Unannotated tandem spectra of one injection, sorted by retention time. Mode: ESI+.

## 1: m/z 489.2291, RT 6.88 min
105.070	100
119.050	46
125.061	16
139.110	15
142.092	14
171.122	19
177.113	19
189.164	20
203.177	15
215.122	15
222.126	17
250.119	14
283.276	16
303.267	13
369.173	19
383.143	43
487.302	38
487.364	96

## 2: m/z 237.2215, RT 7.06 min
95.086	14
137.138	18
181.124	11
194.090	11
219.214	20
237.224	100

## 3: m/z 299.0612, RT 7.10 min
200.171	8
221.229	8
239.239	12
249.983	9
252.232	9
253.164	7
256.265	13
257.254	8
260.251	7
265.017	12
266.190	8
275.252	12
281.053	18
281.286	9
283.021	11
285.005	7
286.033	8
299.065	100

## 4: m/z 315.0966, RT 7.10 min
95.086	6
99.075	6
179.182	6
210.989	8
225.043	6
249.983	7
255.991	6
258.255	7
265.024	9
267.005	9
283.027	15
284.033	9
285.016	11
299.061	81
299.153	6
300.060	56
301.055	18
313.275	100

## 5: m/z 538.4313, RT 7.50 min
283.262	100
284.264	11
521.407	11
535.397	3
536.344	4
538.429	20

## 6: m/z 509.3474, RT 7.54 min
93.072	5
99.045	5
117.099	4
123.114	4
125.094	5
133.100	5
157.117	4
173.103	4
193.196	4
195.145	4
211.130	6
283.274	6
449.338	4
493.410	15
494.416	4
507.321	10
507.365	16
509.345	100

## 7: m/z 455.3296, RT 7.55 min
89.057	2
93.069	2
107.066	3
149.022	3
149.098	3
151.092	4
157.101	2
249.175	2
293.296	2
311.296	2
313.320	2
315.169	2
375.345	16
376.346	3
390.200	2
421.336	2
453.316	5
455.335	100

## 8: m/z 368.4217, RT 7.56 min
137.128	3
157.079	4
187.232	1
209.188	3
225.222	3
226.230	2
228.109	2
279.157	3
295.156	2
301.211	3
303.919	2
348.291	2
351.294	1
352.296	3
366.422	2
368.426	100

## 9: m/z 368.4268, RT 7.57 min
109.063	1
191.142	2
203.150	1
244.228	1
268.200	1
285.020	2
295.163	3
305.276	2
316.286	2
327.226	2
333.272	2
334.271	4
351.218	3
351.288	2
368.425	100

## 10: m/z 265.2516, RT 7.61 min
95.085	41
109.097	36
137.134	40
144.093	23
163.154	55
177.161	28
191.178	18
247.243	100

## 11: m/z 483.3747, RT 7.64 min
89.058	7
96.100	7
111.077	8
125.096	12
171.093	8
175.142	6
177.131	7
209.096	6
227.127	6
311.289	6
335.254	7
340.200	7
352.070	6
425.338	9
467.392	6
481.354	41
481.509	6
483.381	100

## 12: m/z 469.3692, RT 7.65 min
93.069	20
95.085	44
137.131	22
149.012	14
163.076	17
201.164	34
212.148	18
231.219	23
232.151	18
239.176	25
242.198	14
252.164	14
261.118	14
273.184	18
467.216	17
467.272	15
467.365	15
469.372	100

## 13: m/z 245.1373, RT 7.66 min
97.105	23
109.100	15
124.086	25
125.092	16
186.131	5
187.142	8
189.112	60
191.175	15
201.106	14
209.157	32
227.120	18
245.137	100

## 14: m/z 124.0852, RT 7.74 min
124.037	17
124.087	100
124.167	2
124.433	1

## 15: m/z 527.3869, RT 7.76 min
95.087	23
164.109	19
175.150	17
187.148	23
209.123	18
227.130	100
245.135	98
246.139	21
247.166	20
329.248	23
339.284	43
339.306	29
407.332	19
449.325	18
467.347	64
507.370	20
509.378	79
510.387	44

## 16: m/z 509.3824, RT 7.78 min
89.062	18
95.091	18
96.092	21
101.070	24
121.103	15
135.125	15
179.083	16
187.153	19
199.201	20
227.122	33
237.149	20
241.197	21
261.179	30
297.282	20
449.287	17
477.404	17
507.353	34
509.379	100

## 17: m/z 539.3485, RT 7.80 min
89.059	4
133.086	6
177.111	4
211.137	3
267.269	5
311.294	100
312.295	27
313.305	5
377.210	4
421.240	4
528.351	4
537.358	13
537.391	7
539.349	19

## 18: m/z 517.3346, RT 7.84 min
89.067	12
94.062	12
175.111	11
221.142	12
227.128	28
247.198	13
268.264	10
311.297	100
312.296	17
313.284	12
315.240	10
354.264	11
431.221	11
481.347	14
481.415	13
498.374	14
515.370	30
517.337	26

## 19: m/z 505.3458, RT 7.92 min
115.112	3
117.089	3
123.078	3
147.039	3
163.075	3
168.111	4
173.119	4
182.072	3
193.119	4
223.138	5
239.156	3
241.133	3
251.139	4
255.228	3
379.284	4
503.336	12
503.378	6
505.352	100

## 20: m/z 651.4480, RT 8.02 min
124.036	6
155.112	5
175.060	6
210.117	6
211.096	8
249.112	5
311.292	49
319.187	7
395.203	6
463.357	5
491.341	5
493.348	5
505.347	9
637.496	8
648.495	5
649.431	30
649.459	28
651.445	100

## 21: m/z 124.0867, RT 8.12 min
106.078	2
124.087	100

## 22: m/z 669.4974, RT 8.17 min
189.105	29
227.130	97
228.133	27
229.147	24
267.154	27
267.263	45
283.183	22
339.286	30
369.225	56
387.239	57
481.383	74
482.392	39
509.385	35
597.549	27
651.497	61
652.490	73
666.462	70
667.471	100

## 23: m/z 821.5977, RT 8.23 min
183.110	2
183.130	3
186.150	3
197.117	3
209.135	3
227.131	3
263.126	3
276.204	2
319.194	2
352.317	3
413.262	4
431.308	3
545.322	3
565.389	3
818.571	4
819.581	6
819.630	4
821.594	100

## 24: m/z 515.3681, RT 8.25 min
101.055	6
137.097	7
155.109	7
195.141	6
233.112	33
235.131	7
261.152	10
289.174	6
322.235	6
327.283	8
413.265	6
439.393	6
481.372	6
494.272	7
495.396	6
513.359	20
513.408	24
515.374	100

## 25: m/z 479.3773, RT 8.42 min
101.059	48
129.052	23
139.076	15
173.132	15
193.071	16
193.127	24
203.177	15
223.207	15
237.227	18
263.213	16
305.212	19
307.300	18
417.291	20
437.334	14
475.332	18
476.352	21
477.366	72
479.371	100

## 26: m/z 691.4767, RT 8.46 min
155.098	8
199.114	6
199.166	9
206.136	6
227.129	9
265.214	6
279.085	7
283.269	6
320.219	7
361.213	6
547.399	6
617.437	6
647.463	7
688.522	10
689.200	7
689.465	27
689.520	14
691.479	100

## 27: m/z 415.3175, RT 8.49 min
127.143	4
139.109	3
159.085	4
175.118	3
233.148	3
265.137	2
267.254	3
335.291	3
374.155	3
383.225	3
395.375	4
413.175	2
413.277	6
413.388	7
415.319	100

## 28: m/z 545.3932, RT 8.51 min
101.071	11
121.068	7
124.044	8
124.090	16
153.058	7
185.116	14
205.158	6
245.154	7
265.079	100
267.081	8
273.144	7
319.200	6
405.236	50
406.241	16
447.396	8
543.403	14
543.438	10
545.395	94

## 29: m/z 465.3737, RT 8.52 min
113.056	41
165.086	59
171.131	58
179.066	56
179.106	44
183.098	80
229.194	47
235.162	58
246.100	43
253.146	56
401.346	49
423.309	39
429.413	40
447.348	43
447.393	42
448.420	44
463.298	100
463.431	52

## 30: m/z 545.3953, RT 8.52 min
121.067	3
123.089	5
147.047	3
185.114	14
186.123	4
193.111	3
225.151	3
233.107	4
265.082	36
266.077	3
273.159	3
405.236	44
406.245	9
457.252	3
497.219	3
543.365	4
543.405	4
545.395	100

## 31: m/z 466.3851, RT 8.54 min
99.042	34
131.085	13
135.080	15
147.122	14
157.101	16
175.113	22
179.135	13
180.050	18
193.125	100
233.190	14
235.151	17
245.234	16
249.112	16
265.178	16
267.127	14
426.330	11
463.285	12
464.350	12

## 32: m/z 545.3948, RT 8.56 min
185.115	7
261.145	1
265.081	17
266.091	1
405.237	22
406.241	6
543.407	1
545.394	100

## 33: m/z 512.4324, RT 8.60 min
96.051	12
101.058	19
113.057	9
118.933	11
133.109	12
151.120	10
161.095	10
175.014	37
175.111	13
181.118	9
193.124	42
195.133	21
203.177	9
211.132	100
212.149	11
315.172	10
408.415	9
509.406	16

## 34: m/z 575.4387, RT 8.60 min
101.071	5
124.085	5
165.088	5
168.036	5
195.102	6
250.113	6
279.204	5
291.117	6
301.179	11
305.170	5
317.174	51
318.182	10
319.187	100
320.190	35
321.188	5
327.261	5
572.389	6
573.408	45

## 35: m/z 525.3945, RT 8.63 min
89.059	14
98.983	12
123.037	9
145.119	13
146.134	8
187.035	35
243.100	56
243.137	32
244.097	8
244.144	7
283.179	7
296.156	7
338.201	7
383.254	49
384.263	8
385.263	10
523.411	100
525.388	82

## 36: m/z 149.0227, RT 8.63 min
109.073	10
122.027	6
149.023	100

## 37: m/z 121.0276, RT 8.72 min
93.030	14
121.029	100

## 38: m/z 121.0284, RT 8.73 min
121.027	100
121.075	27

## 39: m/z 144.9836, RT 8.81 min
85.038	11
101.071	9
103.050	7
104.044	7
121.967	100
122.028	4
122.973	11
144.981	82

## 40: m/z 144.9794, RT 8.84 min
85.042	14
103.052	26
104.047	16
121.964	44
122.058	10
131.963	13
144.980	100

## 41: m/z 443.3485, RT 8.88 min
97.063	5
101.062	7
181.083	7
209.152	6
239.098	7
258.134	3
281.200	4
283.314	3
309.164	3
316.156	7
323.322	3
325.306	5
329.193	6
342.076	5
343.000	3
393.283	3
441.297	27
443.349	100

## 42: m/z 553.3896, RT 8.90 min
86.068	3
95.085	2
263.201	5
299.163	3
313.181	44
314.190	9
341.276	3
342.271	3
347.303	2
383.269	5
465.343	4
495.375	6
533.420	4
550.618	4
551.359	3
551.427	6
551.635	5
553.392	100

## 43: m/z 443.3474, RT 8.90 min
111.082	10
124.091	8
189.116	11
198.154	4
269.132	8
343.089	5
405.262	5
425.377	6
441.286	4
443.349	100

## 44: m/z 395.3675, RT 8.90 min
81.069	10
95.089	11
113.058	12
131.084	12
141.164	13
145.098	10
159.115	11
162.129	10
186.138	10
212.082	12
213.166	10
221.125	14
275.207	10
276.282	10
289.292	11
338.229	10
377.314	10
395.362	100

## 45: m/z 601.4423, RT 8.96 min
315.152	3
317.173	58
318.174	6
319.184	12
411.360	100
412.362	41
413.366	9
599.434	4
601.443	50

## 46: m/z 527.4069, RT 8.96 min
105.003	7
121.009	3
157.089	5
169.050	3
169.085	4
175.130	5
201.098	3
223.091	4
223.168	5
243.135	43
244.136	6
273.189	4
280.242	3
291.200	4
465.397	3
509.398	4
525.412	15
527.406	100

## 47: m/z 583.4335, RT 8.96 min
97.062	13
99.044	16
107.009	13
124.087	12
127.111	12
177.125	17
192.100	14
195.136	12
211.133	28
299.158	91
300.160	30
301.181	13
331.344	15
385.235	22
453.309	12
520.585	12
581.429	23
583.430	100

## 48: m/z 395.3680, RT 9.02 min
83.089	7
133.100	6
141.088	7
157.097	5
158.110	7
159.115	28
161.130	7
165.157	5
173.125	6
213.159	7
215.181	7
227.177	13
233.170	6
295.182	7
297.257	7
316.308	7
393.222	7
395.368	100

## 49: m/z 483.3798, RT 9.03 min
95.045	2
124.086	4
159.110	3
163.150	2
227.141	14
248.118	3
251.133	2
267.206	2
277.218	3
279.235	2
295.142	2
322.123	2
438.313	2
465.371	2
481.214	2
481.454	2
481.465	3
483.380	100

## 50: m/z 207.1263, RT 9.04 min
124.090	7
145.101	8
148.099	7
148.115	11
164.122	11
165.111	46
166.101	20
173.971	3
207.125	100

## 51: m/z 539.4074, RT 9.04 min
111.083	25
121.072	19
124.090	24
159.119	26
181.086	22
186.133	22
195.136	23
211.140	31
238.251	35
239.248	20
250.253	34
268.208	20
283.167	63
351.214	28
505.258	19
522.487	52
537.538	39
539.411	100

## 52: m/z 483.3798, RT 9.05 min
155.183	6
177.137	5
178.072	6
208.191	5
227.137	14
251.126	6
271.116	8
289.198	5
293.146	8
309.160	6
329.162	8
389.252	4
398.385	3
425.174	6
480.548	6
481.359	5
481.502	7
483.380	100

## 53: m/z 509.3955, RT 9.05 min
111.041	10
152.080	11
174.067	10
193.114	11
227.140	23
237.240	9
264.275	24
308.231	10
313.155	7
337.244	13
391.306	10
471.319	8
471.428	8
492.473	7
493.465	12
507.318	9
507.401	8
509.393	100

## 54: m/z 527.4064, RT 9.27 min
103.038	5
110.074	5
127.073	13
190.899	5
215.106	23
217.126	7
221.109	5
243.126	8
253.075	6
270.245	16
326.299	5
386.169	5
507.431	5
525.262	7
525.300	9
525.411	8
525.457	9
527.404	100

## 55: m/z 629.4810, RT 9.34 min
167.108	9
212.140	5
233.158	5
315.151	6
317.172	88
318.174	9
319.192	5
345.203	10
345.250	7
346.165	4
347.221	5
373.253	6
381.319	4
459.231	4
539.280	5
584.482	5
627.495	17
629.474	100

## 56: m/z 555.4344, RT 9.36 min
105.069	4
123.078	4
135.000	2
193.123	3
195.136	5
239.116	6
243.133	25
244.142	10
245.131	3
283.266	4
300.131	2
313.236	3
363.165	3
411.062	3
518.471	3
553.374	3
553.410	3
555.439	100

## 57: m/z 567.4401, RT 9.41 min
153.104	11
179.077	11
193.082	9
211.137	63
218.142	9
282.279	9
283.167	56
284.172	9
296.117	8
297.236	8
301.310	11
311.317	7
497.213	8
564.613	11
565.404	9
565.443	12
565.497	10
567.443	100

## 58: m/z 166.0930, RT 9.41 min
123.096	11
124.088	100
149.091	10

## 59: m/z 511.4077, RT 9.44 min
107.089	3
143.087	3
155.108	2
183.210	3
219.127	2
227.103	2
227.141	11
228.140	4
254.246	3
283.121	2
284.813	2
364.806	2
440.178	3
470.391	2
493.408	2
508.337	4
509.273	2
511.412	100

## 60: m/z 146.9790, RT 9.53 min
105.945	10
122.972	11
123.964	100
146.982	85

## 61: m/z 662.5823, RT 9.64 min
101.077	4
169.108	4
257.161	3
282.281	100
283.284	22
362.270	5
379.264	3
406.344	38
407.329	17
408.326	4
409.336	3
424.355	44
425.355	16
546.986	3
659.530	6
660.514	8
662.585	62

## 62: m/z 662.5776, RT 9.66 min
167.112	3
169.091	8
191.140	3
282.280	67
283.281	20
284.288	4
287.172	4
321.245	4
361.230	5
406.343	43
407.331	15
408.340	6
424.352	39
425.355	7
426.354	5
659.517	15
660.536	6
662.582	100

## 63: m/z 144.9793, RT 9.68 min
103.955	7
121.049	4
121.966	69
123.966	6
131.964	6
144.981	100

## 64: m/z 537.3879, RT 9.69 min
109.099	4
119.082	3
122.093	3
183.063	3
225.062	2
255.123	3
264.269	2
274.799	5
282.278	3
284.815	2
381.797	3
399.832	4
405.995	3
489.819	2
503.511	2
505.235	2
535.321	2
537.393	100

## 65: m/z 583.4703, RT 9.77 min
205.082	5
217.121	4
218.080	4
243.138	36
244.139	9
252.272	5
302.254	5
311.258	7
327.226	5
398.834	5
476.280	4
541.436	35
542.443	23
543.450	7
564.526	12
581.301	4
581.359	5
583.469	100

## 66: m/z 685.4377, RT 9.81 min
81.028	3
124.045	2
164.123	2
165.112	2
166.122	2
259.164	2
267.114	3
313.119	2
387.247	3
397.286	3
403.261	4
404.254	3
411.365	2
443.357	2
681.530	2
683.444	4
683.529	5
685.444	100

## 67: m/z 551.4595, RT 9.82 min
139.146	10
191.108	5
204.077	6
209.085	5
216.099	10
242.021	4
329.091	5
419.319	5
427.114	3
438.525	3
506.186	5
511.275	4
531.484	2
549.274	5
549.328	5
549.374	5
551.465	100

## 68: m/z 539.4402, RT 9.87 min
124.083	6
166.097	6
179.072	7
227.141	39
236.085	5
255.246	6
269.917	5
335.172	5
389.159	5
393.155	5
402.285	3
405.178	4
480.467	4
536.962	8
537.249	5
537.397	35
537.539	5
539.441	100

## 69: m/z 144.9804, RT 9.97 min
85.040	9
116.970	6
121.965	100
131.962	22
144.984	62

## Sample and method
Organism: Homo sapiens
Mass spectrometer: maXis
Preparation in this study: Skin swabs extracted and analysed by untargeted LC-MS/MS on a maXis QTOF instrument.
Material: skin swab
Clinical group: healthy
Project: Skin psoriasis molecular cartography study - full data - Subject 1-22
